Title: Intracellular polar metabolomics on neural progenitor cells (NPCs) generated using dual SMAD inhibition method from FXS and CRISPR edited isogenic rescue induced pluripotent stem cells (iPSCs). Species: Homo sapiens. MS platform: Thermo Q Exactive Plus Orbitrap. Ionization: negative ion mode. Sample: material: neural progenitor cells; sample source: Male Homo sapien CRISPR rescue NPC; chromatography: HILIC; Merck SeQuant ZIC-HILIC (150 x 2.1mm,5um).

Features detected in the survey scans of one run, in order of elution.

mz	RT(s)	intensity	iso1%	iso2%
149.046	163	6.8e5	-	-
144.056	163	6.6e5	-	-
95.024	163	6.3e5	-	-
173.082	163	6.0e5	-	-
138.066	163	5.8e5	-	-
172.062	163	5.8e5	-	-
146.071	163	5.8e5	-	-
177.077	163	5.7e5	-	-
91.021	163	5.7e5	-	-
173.046	163	5.6e5	-	-
146.035	163	5.4e5	-	-
119.024	163	5.0e5	-	-
202.073	163	4.9e5	-	-
76.003	163	4.9e5	-	-
160.051	163	4.8e5	-	-
210.078	163	4.7e5	-	-
214.073	163	4.5e5	-	-
96.055	163	4.3e5	-	-
123.019	163	3.9e5	-	-
150.030	163	3.9e5	-	-
152.045	163	3.7e5	-	-
184.062	163	3.7e5	-	-
135.055	163	3.7e5	-	-
111.055	163	3.6e5	-	-
161.082	163	3.5e5	-	-
97.039	163	3.5e5	-	-
135.066	163	3.5e5	-	-
201.077	163	3.4e5	-	-
183.067	163	3.4e5	-	-
164.046	163	3.3e5	-	-
120.019	163	3.3e5	-	-
165.077	163	3.2e5	-	-
160.062	163	3.2e5	-	-
138.030	163	2.8e5	-	-
166.061	163	2.8e5	-	-
164.082	163	2.8e5	-	-
191.093	163	2.7e5	-	-
162.078	163	2.7e5	-	-
148.062	163	2.6e5	-	-
89.013	163	2.6e5	-	-
203.093	163	2.6e5	-	-
135.019	163	2.4e5	-	-
174.066	163	2.4e5	-	-
115.050	163	2.3e5	-	-
243.100	163	2.3e5	5	24
176.057	163	2.3e5	-	-
178.061	163	2.2e5	-	-
151.061	163	2.2e5	-	-
199.073	163	2.0e5	-	-
199.062	163	1.9e5	-	-
142.040	163	1.9e5	-	-
97.003	163	1.8e5	-	-
205.072	163	1.8e5	-	-
176.082	163	1.8e5	-	-
218.068	163	1.7e5	-	-
185.046	163	1.7e5	-	-
203.057	163	1.7e5	-	-
94.040	163	1.7e5	-	-
100.998	163	1.6e5	-	-
149.035	163	1.6e5	-	-
84.027	163	1.6e5	-	-
122.071	163	1.6e5	-	-
126.018	163	1.5e5	-	-
187.073	163	1.5e5	-	-
172.051	163	1.5e5	-	-
240.089	163	1.5e5	-	-
137.046	163	1.5e5	-	-
201.089	163	1.5e5	-	-
182.046	163	1.4e5	-	-
137.071	163	1.4e5	-	-
84.019	163	1.4e5	-	-
180.077	163	1.3e5	-	-
218.104	163	1.3e5	-	-
170.046	163	1.3e5	-	-
106.036	163	1.3e5	-	-
212.057	163	1.3e5	-	-
95.060	163	1.2e5	-	-
187.098	163	1.1e5	-	-
115.029	163	1.1e5	-	-
189.089	163	1.1e5	-	-
266.116	163	1.1e5	-	-
123.030	163	1.1e5	-	-
149.082	163	1.1e5	-	-
190.061	163	1.1e5	-	-
106.044	163	1.0e5	-	-
73.016	163	9.8e4	-	-
144.019	163	9.2e4	-	-
126.030	163	9.1e4	-	-
231.088	163	8.6e4	-	-
139.014	163	8.5e4	-	-
204.052	163	8.4e4	-	-
195.067	163	8.3e4	-	-
168.040	163	8.2e4	-	-
214.109	163	8.1e4	-	-
204.088	164	2.6e5	-	-
108.032	164	1.2e5	-	-
174.041	164	9.1e4	-	-
241.120	164	8.0e4	-	-
185.111	167	9.1e4	-	-
139.003	167	8.9e4	-	-
